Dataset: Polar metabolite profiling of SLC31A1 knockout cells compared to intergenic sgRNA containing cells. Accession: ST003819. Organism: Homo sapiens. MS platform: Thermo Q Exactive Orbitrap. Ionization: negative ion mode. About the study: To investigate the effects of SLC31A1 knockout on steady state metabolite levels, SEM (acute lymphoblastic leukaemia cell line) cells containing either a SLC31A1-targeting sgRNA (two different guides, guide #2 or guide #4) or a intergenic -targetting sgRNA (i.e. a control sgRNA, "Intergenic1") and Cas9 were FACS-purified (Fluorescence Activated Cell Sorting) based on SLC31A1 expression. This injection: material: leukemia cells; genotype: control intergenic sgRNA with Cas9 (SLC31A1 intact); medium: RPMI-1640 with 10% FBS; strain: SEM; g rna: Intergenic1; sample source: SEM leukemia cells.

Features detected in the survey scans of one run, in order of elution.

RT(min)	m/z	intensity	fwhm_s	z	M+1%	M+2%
9.44	207.051	3.6e5	10	-	-	-
9.44	319.067	3.1e5	25	-	-	-
9.44	355.052	1.3e5	14	-	-	-
9.44	304.036	9.2e4	10	-	-	-
9.46	253.056	6.1e5	13	-	-	-
9.46	113.036	3.8e5	10	-	-	-
9.46	344.975	2.1e5	10	-	-	-
9.46	278.043	2.0e5	9	-	-	-
9.46	211.025	1.9e5	32	-	-	-
9.46	497.095	1.2e5	12	-	-	-
9.46	336.990	1.2e5	16	-	-	-
9.46	166.015	1.2e5	87	-	-	-
9.46	222.043	1.2e5	10	-	-	-
9.46	94.984	1.1e5	8	-	-	-
9.46	394.754	9.1e4	23	-	-	-
9.48	322.057	3.7e5	16	-	-	-
9.48	314.965	3.1e5	32	-	-	-
9.48	197.915	2.8e5	12	-	-	-
9.48	327.057	1.1e5	8	-	-	-
9.48	297.025	9.9e4	28	-	-	-
9.50	133.014	1.4e6	8	-	-	-
9.50	108.004	3.8e5	23	-	-	-
9.50	213.040	3.8e5	12	-	-	-
9.50	427.036	3.6e5	10	-	-	-
9.50	152.035	1.7e5	35	-	-	-
9.50	139.004	1.4e5	38	-	-	-
9.50	791.945	1.4e5	19	1	68	-
9.50	504.016	9.9e4	13	-	-	-
9.52	200.056	2.3e5	14	-	-	-
9.52	122.025	1.5e5	95	-	-	-
9.52	426.039	1.2e5	8	-	-	-
9.52	239.140	1.2e5	77	-	-	-
9.52	94.984	9.7e4	24	-	-	-
9.52	416.947	9.4e4	13	-	-	-
9.52	394.759	8.8e4	16	-	-	-
9.54	187.025	9.5e5	12	1	9	-
9.54	193.035	5.3e5	12	-	-	-
9.54	186.005	4.1e5	12	-	-	-
9.54	505.012	3.9e5	12	1	27	-
9.54	197.913	3.4e5	17	-	-	-
9.54	114.020	3.3e5	14	-	-	-
9.54	231.062	3.3e5	16	-	-	-
9.54	80.965	3.2e5	68	-	-	-
9.54	389.073	1.7e5	45	-	-	-
9.54	151.025	1.6e5	21	-	-	-
9.54	332.976	1.5e5	23	-	-	-
9.56	161.046	1.4e6	9	1	9	-
9.56	116.928	3.0e5	14	-	-	-
9.56	144.067	2.6e5	9	-	-	-
9.56	236.105	1.0e5	125	-	-	-
9.58	133.014	1.5e6	15	1	7	-
9.58	172.958	8.7e5	25	-	-	-
9.58	229.035	6.0e5	28	-	-	-
9.58	169.014	3.7e5	20	-	-	-
9.58	226.036	3.5e5	13	-	-	-
9.58	236.988	2.8e5	24	-	-	-
9.58	387.057	2.1e5	21	-	-	-
9.58	170.046	1.7e5	12	-	-	-
9.58	225.061	1.1e5	7	-	-	-
9.58	293.032	1.1e5	21	-	-	-
9.58	173.957	1.0e5	29	-	-	-
9.58	308.990	1.0e5	42	-	-	-
9.58	344.063	9.9e4	14	-	-	-
9.58	682.132	9.3e4	14	-	-	-
9.58	462.896	9.1e4	12	-	-	-
9.60	197.994	6.2e5	103	-	-	-
9.60	245.030	6.0e5	14	-	-	-
9.60	251.041	5.3e5	25	-	-	-
9.60	154.947	4.8e5	25	-	-	-
9.60	108.003	4.7e5	9	-	-	-
9.60	301.057	2.1e5	17	-	-	-
9.60	170.997	1.4e5	27	-	-	-
9.60	126.020	9.7e4	25	-	-	-
9.62	87.009	8.1e5	8	-	-	-
9.62	371.062	5.9e5	14	1	17	-
9.62	229.046	2.5e5	14	-	-	-
9.62	232.925	2.1e5	24	-	-	-
9.62	258.921	2.0e5	25	-	-	-
9.62	307.031	2.0e5	12	-	-	-
9.62	243.062	1.6e5	12	-	-	-
9.62	219.968	1.6e5	15	-	-	-
9.62	375.057	1.6e5	47	-	-	-
9.62	442.962	1.4e5	27	-	-	-
9.62	336.899	1.1e5	19	-	-	-
9.62	398.956	1.0e5	77	-	-	-
9.64	379.088	5.6e5	29	-	-	-
9.64	194.906	4.5e5	19	-	-	-
9.64	175.025	2.7e5	10	-	-	-
9.64	185.009	1.7e5	29	-	-	-
9.64	154.047	1.5e5	47	-	-	-
9.64	120.999	1.4e5	34	-	-	-
9.64	242.030	1.3e5	13	-	-	-
9.64	215.977	1.2e5	32	-	-	-
9.64	291.072	1.2e5	27	-	-	-
9.64	656.890	1.1e5	16	-	-	-
9.64	313.056	9.2e4	15	-	-	-
9.66	625.951	1.4e5	8	-	-	-
9.66	535.026	1.3e5	21	-	-	-
9.66	197.959	9.8e4	17	-	-	-
9.68	390.982	1.4e5	31	-	-	-
9.68	444.965	1.2e5	13	-	-	-
9.69	134.046	3.7e5	25	-	-	-
9.69	197.913	3.6e5	30	-	-	-
9.69	563.986	2.6e5	18	-	-	-
9.69	209.030	1.9e5	15	-	-	-
9.69	269.030	1.2e5	58	-	-	-
9.69	460.960	1.1e5	7	-	-	-
9.69	239.020	1.1e5	15	-	-	-
9.69	373.078	1.0e5	45	-	-	-
9.71	197.977	7.2e5	38	-	-	-
9.71	257.030	4.8e5	21	1	14	-
9.71	297.912	3.4e5	86	-	-	-
9.71	197.999	3.0e5	40	-	-	-
9.71	177.040	2.9e5	10	-	-	-
9.71	229.959	2.1e5	64	-	-	-
9.71	185.969	1.1e5	43	-	-	-
9.71	311.041	1.1e5	53	-	-	-
9.71	202.997	1.1e5	8	-	-	-
9.71	396.998	9.8e4	15	-	-	-
9.71	313.969	9.1e4	23	-	-	-
9.73	87.009	1.2e6	10	-	-	-
9.73	219.051	1.1e6	10	1	11	-
9.73	273.025	5.0e5	29	-	-	-
9.73	351.093	3.9e5	14	-	-	-
9.73	185.987	3.1e5	27	-	-	-
9.73	344.976	3.0e5	9	-	-	-
9.73	266.998	1.6e5	10	-	-	-
9.73	153.945	1.3e5	21	-	-	-
9.75	337.058	8.4e5	9	-	-	-
9.75	74.025	5.7e5	10	-	-	-
9.75	198.040	2.0e5	16	-	-	-
9.77	335.043	5.2e5	9	-	-	-
9.77	305.051	5.2e5	29	-	-	-
9.77	305.032	4.0e5	9	-	-	-
9.77	259.057	2.9e5	8	-	-	-
9.77	233.030	2.4e5	32	-	-	-
9.77	336.062	2.2e5	12	-	-	-
9.77	323.042	2.0e5	13	-	-	-
9.77	159.041	1.6e5	24	-	-	-
9.77	334.047	1.6e5	12	-	-	-
9.77	184.002	1.1e5	15	-	-	-
9.77	250.019	1.1e5	8	-	-	-
9.77	333.027	1.0e5	9	-	-	-
9.77	96.004	1.0e5	15	-	-	-
9.77	381.048	9.4e4	13	-	-	-
9.79	104.035	4.9e5	12	-	-	-
9.79	363.037	3.1e5	8	-	-	-
9.79	369.047	3.1e5	29	-	-	-
9.79	108.042	2.9e5	10	-	-	-
9.79	216.051	1.9e5	12	-	-	-
9.79	309.046	1.7e5	49	-	-	-
9.79	381.104	1.4e5	12	-	-	-
9.79	295.067	1.3e5	30	-	-	-
9.79	293.099	1.3e5	10	-	-	-
9.79	383.063	1.1e5	27	-	-	-
9.79	197.968	1.1e5	10	-	-	-
9.79	244.046	1.0e5	37	-	-	-
9.79	334.059	9.9e4	17	-	-	-
9.79	367.021	9.3e4	10	-	-	-
9.79	283.046	9.0e4	51	-	-	-
9.81	108.003	4.9e5	13	-	-	-
9.81	122.985	4.2e5	13	-	-	-
9.81	377.073	3.9e5	20	1	23	-
9.81	299.041	1.5e5	23	-	-	-
9.81	176.035	1.4e5	12	-	-	-
9.81	167.035	1.4e5	24	-	-	-
9.81	405.067	1.3e5	38	-	-	-
9.81	578.032	9.9e4	9	-	-	-
9.81	309.019	8.8e4	13	-	-	-
9.83	168.043	2.5e5	12	-	-	-
9.83	292.067	2.5e5	9	-	-	-
9.83	333.083	2.1e5	12	-	-	-
9.83	262.057	2.0e5	16	-	-	-
9.83	321.046	1.5e5	40	-	-	-
9.83	695.248	1.4e5	10	-	-	-
9.83	331.055	1.3e5	9	-	-	-
9.83	331.046	1.2e5	9	-	-	-
9.83	213.052	1.1e5	7	-	-	-
9.83	498.147	1.1e5	10	-	-	-
9.83	280.036	1.1e5	9	-	-	-
9.83	174.947	1.0e5	9	-	-	-
9.83	128.074	1.0e5	10	-	-	-
9.83	137.036	9.5e4	24	-	-	-
9.83	151.056	9.3e4	8	-	-	-
9.85	275.041	9.6e5	40	-	-	-
9.85	78.959	8.2e5	14	-	-	-
9.85	329.112	7.2e5	9	1	18	-
9.85	168.028	7.2e5	16	-	-	-
9.85	279.036	3.5e5	20	-	-	-
9.85	153.990	3.0e5	47	-	-	-
9.85	659.233	2.9e5	9	1	43	-
9.85	152.012	2.7e5	13	-	-	-
9.85	347.062	2.5e5	80	-	-	-
9.85	681.217	2.1e5	8	-	-	-
9.85	95.962	2.0e5	13	-	-	-
9.85	154.027	1.9e5	9	-	-	-
9.85	842.303	1.8e5	8	-	-	-
9.85	308.079	1.2e5	8	-	-	-
9.85	365.994	1.2e5	45	-	-	-
9.85	186.026	1.2e5	9	-	-	-
